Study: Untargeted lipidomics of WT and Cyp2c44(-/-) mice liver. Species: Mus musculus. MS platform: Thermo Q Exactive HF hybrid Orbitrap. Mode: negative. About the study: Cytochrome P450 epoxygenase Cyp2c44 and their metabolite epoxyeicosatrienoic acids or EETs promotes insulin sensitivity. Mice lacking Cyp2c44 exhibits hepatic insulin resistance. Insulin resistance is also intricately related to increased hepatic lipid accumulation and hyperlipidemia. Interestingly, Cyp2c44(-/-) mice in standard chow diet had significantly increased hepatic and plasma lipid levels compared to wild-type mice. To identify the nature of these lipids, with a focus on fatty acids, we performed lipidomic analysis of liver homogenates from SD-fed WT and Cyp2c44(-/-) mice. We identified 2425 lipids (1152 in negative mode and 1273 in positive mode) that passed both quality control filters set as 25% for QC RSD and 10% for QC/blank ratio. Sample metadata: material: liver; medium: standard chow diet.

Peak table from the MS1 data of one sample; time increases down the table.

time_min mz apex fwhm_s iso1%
0.40 272.179 8.6e4 25 -
0.58 214.970 1.0e5 41 -
0.61 326.831 1.2e6 13 10
0.61 258.916 2.4e5 17 -
0.61 404.847 1.7e5 14 -
0.61 324.836 1.5e5 13 -
0.61 622.707 8.6e4 12 -
0.63 210.885 5.3e5 18 -
0.63 232.764 4.3e5 24 -
0.63 212.882 3.9e5 18 -
0.63 234.762 3.2e5 14 -
0.63 230.767 2.2e5 25 -
0.63 236.759 1.1e5 14 -
0.65 298.836 1.6e5 11 -
0.67 476.777 1.2e5 15 -
0.67 386.842 1.1e5 21 -
0.69 316.802 1.9e5 17 -
0.69 318.799 1.3e5 17 -
0.73 472.834 1.0e5 26 -
0.77 248.887 8.7e4 27 -
0.90 225.898 2.6e5 41 -
0.90 348.860 8.3e4 28 -
0.92 227.895 9.0e4 41 -
0.95 217.866 1.5e5 29 -
0.96 215.869 2.3e5 27 -
0.96 207.837 1.0e5 16 -
0.97 205.840 1.0e5 17 -
1.01 225.013 1.0e5 33 -
1.12 443.155 9.3e4 17 -
1.23 231.932 7.3e5 26 -
1.26 226.967 1.5e5 3 -
1.27 362.876 1.6e5 11 -
1.29 394.891 5.0e5 10 -
1.29 795.833 3.4e5 5 -
1.29 326.904 3.2e5 12 -
1.29 462.879 1.9e5 10 -
1.31 808.835 1.2e6 7 15
1.31 704.815 1.1e6 7 22
1.31 798.806 1.0e6 7 -
1.31 772.803 9.4e5 7 23
1.31 918.807 9.3e5 6 27
1.31 928.836 8.9e5 6 -
1.31 876.823 8.2e5 6 -
1.31 866.794 6.8e5 7 -
1.31 460.866 6.0e5 8 -
1.31 685.865 5.8e5 6 34
1.31 528.853 5.6e5 7 -
1.31 651.870 5.1e5 6 32
1.31 934.781 4.8e5 6 -
1.31 688.835 4.7e5 7 53
1.31 719.858 4.6e5 5 -
1.31 986.796 4.1e5 6 -
1.31 680.850 4.1e5 6 58
1.31 753.852 3.9e5 6 -
1.31 800.804 3.9e5 7 -
1.31 908.777 3.9e5 6 -
1.31 727.846 3.7e5 6 -
1.31 690.880 3.7e5 7 -
1.31 996.824 3.6e5 6 -
1.31 944.811 3.4e5 7 -
1.31 622.893 3.3e5 7 -
1.31 868.792 3.3e5 7 -
1.31 254.906 3.2e5 8 -
1.31 787.846 3.1e5 5 -
1.31 761.839 3.1e5 6 57
1.31 693.852 2.9e5 6 55
1.31 748.838 2.9e5 7 -
1.31 335.062 2.9e5 8 -
1.31 709.830 2.8e5 5 -
1.31 762.774 2.8e5 7 -
1.31 617.877 2.8e5 6 -
1.31 976.764 2.7e5 6 -
1.31 814.780 2.6e5 6 -
1.31 758.868 2.6e5 7 -
1.31 892.799 2.6e5 6 -
1.31 1002.770 2.5e5 6 -
1.31 664.873 2.4e5 5 -
1.31 1054.781 2.4e5 5 -
1.31 924.751 2.4e5 7 -
1.31 380.852 2.4e5 7 -
1.31 746.793 2.4e5 7 -
1.31 816.826 2.4e5 5 -
1.31 401.926 2.4e5 7 -
1.31 830.761 2.4e5 6 -
1.31 722.831 2.3e5 5 -
1.31 659.858 2.3e5 6 -
1.31 698.867 2.3e5 5 -
1.31 416.884 2.3e5 8 -
1.31 675.835 2.3e5 5 -
1.31 382.850 2.2e5 7 -
1.31 960.786 2.2e5 5 -
1.31 732.860 2.1e5 5 -
1.31 821.841 2.0e5 5 -
1.31 790.819 2.0e5 5 -
1.31 936.779 1.9e5 6 -
1.31 654.843 1.9e5 6 -
1.31 1012.799 1.9e5 6 -
1.31 499.043 1.8e5 7 -
1.31 723.830 1.8e5 5 -
1.31 625.864 1.7e5 6 -
1.31 863.822 1.6e5 5 -
1.31 348.897 1.6e5 8 -
1.31 265.951 1.5e5 7 -
1.31 200.120 1.4e5 51 -
1.31 474.842 1.4e5 7 -
1.31 748.792 1.4e5 6 -
1.31 641.841 1.3e5 6 -
1.31 395.957 1.3e5 7 -
1.31 436.860 1.3e5 6 -
1.31 630.880 1.3e5 6 -
1.31 259.982 1.2e5 7 -
1.33 390.881 1.2e6 8 -
1.33 366.875 1.0e6 7 -
1.33 298.888 9.7e5 8 -
1.33 502.850 9.6e5 7 -
1.33 434.863 9.2e5 7 -
1.33 228.903 7.0e5 7 -
1.33 840.790 6.2e5 7 28
1.33 596.840 6.1e5 7 -
1.33 720.789 5.3e5 7 -
1.33 652.802 5.0e5 7 -
1.33 584.814 5.0e5 7 -
1.33 392.878 4.9e5 8 -
1.33 230.900 4.8e5 7 -
1.33 756.822 4.0e5 7 52
1.33 788.776 4.0e5 7 -
1.33 824.810 4.0e5 7 -
1.33 516.827 4.0e5 7 -
1.33 626.798 3.7e5 7 -
1.33 696.783 3.7e5 7 -
1.33 722.788 3.6e5 7 -
1.33 448.839 3.6e5 7 -
1.33 586.811 3.6e5 7 -
1.33 324.891 3.5e5 7 -
1.33 560.808 3.4e5 6 -
1.33 628.796 3.4e5 7 -
1.33 654.799 3.4e5 7 -
1.33 363.068 3.1e5 8 -
1.33 484.871 3.1e5 8 -
1.33 518.824 3.1e5 7 -
1.33 558.811 2.9e5 7 -
1.33 790.775 2.9e5 7 -
1.33 856.764 2.8e5 6 -
1.33 910.775 2.8e5 6 -
1.33 422.837 2.8e5 7 -
1.33 492.822 2.7e5 7 -
1.33 490.824 2.7e5 7 -
1.33 694.786 2.6e5 7 -
1.33 678.805 2.6e5 7 -
1.33 450.837 2.6e5 7 -
1.33 356.847 2.6e5 7 -
1.33 288.859 2.5e5 7 -
1.33 424.834 2.5e5 7 -
1.33 612.863 2.5e5 6 -
1.33 858.762 2.5e5 7 -
1.33 354.850 2.5e5 6 -
1.33 764.772 2.4e5 7 -
1.33 610.817 2.4e5 7 -
1.33 749.837 2.3e5 5 -
1.33 882.769 2.3e5 5 -
1.33 826.856 2.0e5 6 -
1.33 832.760 1.9e5 5 -
1.33 829.827 1.8e5 5 -
1.33 469.914 1.8e5 7 -
1.33 780.746 1.7e5 5 -
1.33 926.748 1.7e5 5 -
1.33 504.848 1.6e5 7 -
1.33 572.836 1.6e5 5 -
1.33 263.097 1.6e5 7 -
1.33 300.885 1.6e5 7 -
1.33 314.862 1.6e5 7 -
1.33 542.830 1.5e5 7 -
1.33 644.770 1.4e5 7 -
1.33 463.945 1.4e5 6 -
1.33 368.872 1.4e5 6 -
1.33 530.866 1.3e5 9 -
1.33 367.907 1.3e5 6 -
1.33 889.828 1.2e5 5 -
1.33 494.819 1.2e5 6 -
1.33 305.026 1.2e5 5 -
1.33 630.793 1.1e5 5 -
1.35 322.894 9.2e5 8 -
1.35 292.988 8.4e5 7 -
1.35 620.847 4.2e5 7 41
1.35 552.859 3.7e5 8 -
1.35 213.016 3.5e5 16 -
1.35 406.982 3.2e5 7 -
1.35 496.950 2.7e5 7 -
1.35 333.939 2.7e5 7 -
1.35 237.038 2.6e5 8 -
1.35 215.033 2.3e5 7 -
1.35 327.970 2.2e5 8 -
1.35 431.055 2.2e5 8 -
1.35 564.937 2.2e5 6 -
1.35 286.862 2.1e5 7 -
1.35 312.865 2.0e5 7 -
1.35 248.976 1.8e5 7 -
1.35 299.920 1.7e5 9 -
1.35 464.940 1.5e5 4 -
1.35 632.924 1.5e5 4 -
